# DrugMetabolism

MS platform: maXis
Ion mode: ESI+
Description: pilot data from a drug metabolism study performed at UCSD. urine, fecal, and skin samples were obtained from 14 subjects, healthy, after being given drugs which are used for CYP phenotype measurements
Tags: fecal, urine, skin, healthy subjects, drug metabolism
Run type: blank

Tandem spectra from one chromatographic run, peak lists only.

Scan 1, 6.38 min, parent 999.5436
(337.105 100.0) | (338.110 19.4) | (685.438 16.8) | (686.437 12.1) | (339.110 4.4) | (117.086 4.0) | (233.177 3.8) | (291.212 3.2) | (999.556 3.1) | (137.102 3.0) | (166.123 2.9) | (175.134 2.7) | (234.181 2.4) | (335.212 2.3)

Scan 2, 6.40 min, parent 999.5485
(337.105 100.0) | (685.441 23.1) | (338.107 22.6) | (686.443 13.6) | (175.130 6.7) | (108.081 4.3) | (117.088 4.3) | (175.089 3.0) | (262.196 3.0) | (101.094 2.7) | (137.105 2.7) | (378.288 2.5) | (234.175 2.3) | (291.215 2.2)

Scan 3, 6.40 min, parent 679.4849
(365.136 100.0) | (337.105 49.0) | (366.141 22.9) | (663.456 16.3) | (338.111 10.2) | (607.388 7.3) | (438.291 5.9) | (267.173 5.1) | (409.265 5.1) | (248.165 4.8) | (306.205 4.8) | (367.140 4.2) | (551.323 4.0) | (583.404 4.0)

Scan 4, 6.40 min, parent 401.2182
(352.678 100.0) | (399.306 68.6) | (163.077 17.7) | (353.182 17.7) | (368.995 15.4) | (377.998 15.4) | (353.677 12.9) | (368.017 12.0) | (354.674 11.5) | (354.177 8.1) | (325.153 7.6) | (399.227 6.7) | (351.969 6.5) | (266.190 6.2)

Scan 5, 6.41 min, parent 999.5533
(337.105 100.0) | (338.110 18.9) | (685.436 13.5) | (686.438 10.0) | (117.083 4.5) | (337.059 4.0) | (137.103 3.7) | (687.446 3.4) | (101.087 3.0) | (175.127 2.5) | (233.169 2.3) | (291.216 2.1)

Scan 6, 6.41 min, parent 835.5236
(173.076 100.0) | (613.426 15.2) | (641.448 13.7) | (325.221 10.9) | (117.085 9.8) | (291.209 9.4) | (173.050 8.2) | (175.124 8.0) | (269.245 8.0) | (438.285 7.8) | (525.349 7.6) | (157.123 6.8) | (516.850 6.8) | (267.271 5.7)

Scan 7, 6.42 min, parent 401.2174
(399.309 100.0) | (352.678 94.5) | (353.173 36.9) | (378.000 34.2) | (379.001 30.5) | (389.703 16.3) | (353.669 15.7) | (399.271 14.8) | (115.958 13.2) | (278.081 11.7) | (377.007 11.7) | (387.010 11.5) | (360.198 10.8) | (390.208 10.8)

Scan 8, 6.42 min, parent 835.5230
(173.076 100.0) | (351.233 10.2) | (783.863 8.1) | (426.239 7.7) | (380.241 7.3) | (313.206 7.0) | (612.411 7.0) | (561.911 6.8) | (466.300 6.5) | (365.129 6.3) | (495.333 6.3) | (383.242 6.1) | (322.229 5.9) | (389.224 5.9)

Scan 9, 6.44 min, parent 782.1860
(782.189 100.0) | (337.106 76.1) | (607.399 44.3) | (124.079 40.7) | (355.063 26.4) | (356.068 25.2) | (371.099 21.6) | (224.167 21.0) | (343.012 21.0) | (637.865 21.0) | (217.115 20.4) | (608.386 20.4) | (125.078 19.8) | (252.134 19.8)

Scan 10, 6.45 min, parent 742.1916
(299.060 100.0) | (429.091 85.6) | (503.109 72.0) | (239.095 40.7) | (359.029 40.5) | (738.514 39.7) | (355.064 38.4) | (739.530 36.5) | (281.053 28.4) | (504.105 25.0) | (430.095 22.1) | (505.107 21.7) | (301.060 21.5) | (175.129 20.7)

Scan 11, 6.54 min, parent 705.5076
(365.136 100.0) | (366.136 29.6) | (337.103 12.2) | (368.144 6.6) | (215.143 4.7) | (502.294 4.3) | (364.136 4.0) | (438.230 4.0) | (646.687 3.9) | (177.110 3.8) | (325.286 3.8) | (137.101 3.5) | (380.284 3.5) | (425.218 3.5)

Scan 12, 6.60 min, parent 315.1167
(149.056 100.0) | (150.060 13.4) | (149.029 4.8) | (235.204 4.6) | (271.094 4.6) | (288.039 4.6) | (105.033 4.4) | (211.124 4.2) | (238.002 3.9) | (270.911 3.9) | (290.855 3.9) | (295.302 3.9) | (313.161 3.9) | (313.335 3.9)

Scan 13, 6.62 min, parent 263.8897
(262.134 100.0) | (263.887 21.8) | (241.855 6.8) | (211.873 6.6) | (234.913 6.3) | (233.885 5.8) | (246.017 5.5) | (204.087 5.2) | (209.130 5.2) | (150.972 5.0) | (237.893 4.7) | (240.873 4.7) | (251.889 4.7) | (253.909 4.5)

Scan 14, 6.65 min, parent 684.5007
(117.087 100.0) | (366.142 82.7) | (365.137 74.4) | (175.130 57.1) | (115.070 54.8) | (338.111 53.0) | (367.141 44.7) | (339.115 35.7) | (99.076 30.3) | (87.037 29.2) | (97.060 29.2) | (664.646 29.2) | (137.102 25.6) | (643.569 25.0)

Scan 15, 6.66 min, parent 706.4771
(365.137 100.0) | (366.140 21.8) | (706.487 16.7) | (337.104 8.2) | (87.036 6.5) | (367.142 6.4) | (495.312 6.1) | (269.247 5.2) | (704.836 4.6) | (305.874 4.3) | (175.129 4.2) | (360.746 4.1) | (389.265 3.7) | (273.192 3.6)

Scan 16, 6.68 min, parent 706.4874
(365.137 100.0) | (706.491 16.8) | (366.139 14.7) | (117.084 7.9) | (367.147 6.4) | (704.523 4.9) | (340.178 4.5) | (286.873 4.4) | (203.093 4.3) | (97.059 4.1) | (480.005 3.9) | (133.079 3.8) | (356.189 3.8) | (481.223 3.8)

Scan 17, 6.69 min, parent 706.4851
(365.136 100.0) | (366.138 33.7) | (706.479 33.6) | (337.103 5.9) | (117.088 5.6) | (386.231 5.0) | (300.864 3.9) | (680.443 3.7) | (87.037 3.6) | (704.501 3.5) | (563.358 3.3) | (262.132 3.3) | (496.330 3.3) | (249.062 3.2)

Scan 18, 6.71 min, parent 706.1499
(365.138 100.0) | (706.147 26.2) | (366.141 14.7) | (166.127 6.4) | (195.104 5.5) | (217.103 5.5) | (589.883 5.5) | (365.057 5.1) | (157.119 5.0) | (505.333 5.0) | (213.118 4.6) | (690.496 4.6) | (194.768 4.1) | (678.463 4.0)

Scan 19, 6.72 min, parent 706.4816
(365.136 100.0) | (706.483 40.5) | (366.138 20.9) | (99.076 7.0) | (117.089 5.8) | (175.128 4.4) | (409.773 4.2) | (290.155 4.0) | (702.980 4.0) | (337.111 3.9) | (461.763 3.9) | (237.116 3.8) | (703.942 3.7) | (317.033 3.5)

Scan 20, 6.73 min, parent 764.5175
(764.514 100.0) | (177.136 35.5) | (421.228 34.3) | (157.121 30.8) | (383.268 23.1) | (117.087 22.5) | (215.144 22.5) | (447.295 22.5) | (422.260 21.3) | (285.256 20.7) | (314.097 20.1) | (762.528 20.1) | (236.158 19.5) | (102.097 18.9)

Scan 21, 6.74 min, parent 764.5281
(764.519 100.0) | (117.087 29.2) | (706.501 24.2) | (563.382 15.9) | (255.807 14.3) | (99.075 14.1) | (224.161 10.9) | (337.100 9.6) | (247.832 9.4) | (473.298 9.4) | (425.291 8.9) | (255.235 8.6) | (108.081 8.3) | (615.763 8.3)

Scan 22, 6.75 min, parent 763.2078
(175.136 100.0) | (233.173 61.2) | (117.084 60.0) | (409.268 56.5) | (337.107 51.8) | (706.500 51.8) | (262.191 48.2) | (747.929 44.7) | (195.103 41.2) | (187.998 38.8) | (333.269 38.8) | (496.328 35.3) | (641.443 35.3) | (215.138 34.1)

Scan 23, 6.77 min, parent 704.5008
(365.135 100.0) | (366.139 10.7) | (108.082 6.2) | (117.085 6.1) | (175.131 5.9) | (251.179 4.5) | (157.121 4.4) | (99.076 4.3) | (702.755 4.3) | (268.183 4.2) | (514.333 4.1) | (367.145 4.0) | (111.069 3.9) | (137.100 3.9)

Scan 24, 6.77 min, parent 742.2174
(117.086 100.0) | (175.131 60.1) | (137.100 34.8) | (99.074 29.5) | (157.122 27.7) | (739.605 25.9) | (349.262 20.8) | (740.620 19.6) | (338.111 18.8) | (166.124 14.9) | (291.210 14.6) | (81.064 13.7) | (115.068 13.1) | (233.168 12.8)

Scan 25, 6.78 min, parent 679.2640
(365.137 100.0) | (337.105 40.6) | (366.140 25.1) | (338.110 8.9) | (367.149 4.7) | (233.174 3.1) | (175.130 2.9) | (117.088 2.3)

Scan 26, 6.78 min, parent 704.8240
(365.136 100.0) | (366.133 12.1) | (261.130 6.5) | (99.075 6.1) | (367.261 5.4) | (622.425 5.3) | (157.122 4.8) | (409.271 4.7) | (506.329 4.7) | (79.053 4.6) | (290.161 4.4) | (700.133 4.4) | (117.088 4.3) | (337.109 4.2)

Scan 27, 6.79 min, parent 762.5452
(117.088 100.0) | (409.268 65.9) | (99.077 58.8) | (115.076 52.9) | (738.513 51.8) | (759.200 51.8) | (291.214 48.2) | (175.133 47.1) | (269.259 47.1) | (549.841 47.1) | (445.239 45.9) | (206.088 41.2) | (252.148 41.2) | (299.029 38.8)

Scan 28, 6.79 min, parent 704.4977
(365.136 100.0) | (366.138 13.3) | (233.179 6.1) | (367.137 5.1) | (441.977 5.1) | (447.291 4.8) | (701.400 4.8) | (186.124 4.6) | (247.828 4.6) | (478.070 4.6) | (525.352 4.6) | (509.316 4.2) | (701.041 4.0) | (125.132 3.7)

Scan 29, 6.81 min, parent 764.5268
(764.529 100.0) | (175.129 31.5) | (137.105 22.0) | (117.085 20.3) | (233.177 11.2) | (269.250 10.4) | (286.890 9.3) | (611.422 8.9) | (414.237 8.5) | (737.501 8.5) | (447.292 7.6) | (496.820 7.6) | (349.920 7.4) | (543.383 7.0)

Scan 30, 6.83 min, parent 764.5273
(764.521 100.0) | (108.081 20.1) | (247.826 17.2) | (117.088 14.7) | (762.533 13.2) | (175.132 11.8) | (291.212 11.2) | (758.856 10.9) | (706.162 9.1) | (343.261 8.9) | (115.069 8.7) | (747.109 8.3) | (762.865 8.3) | (87.036 7.6)
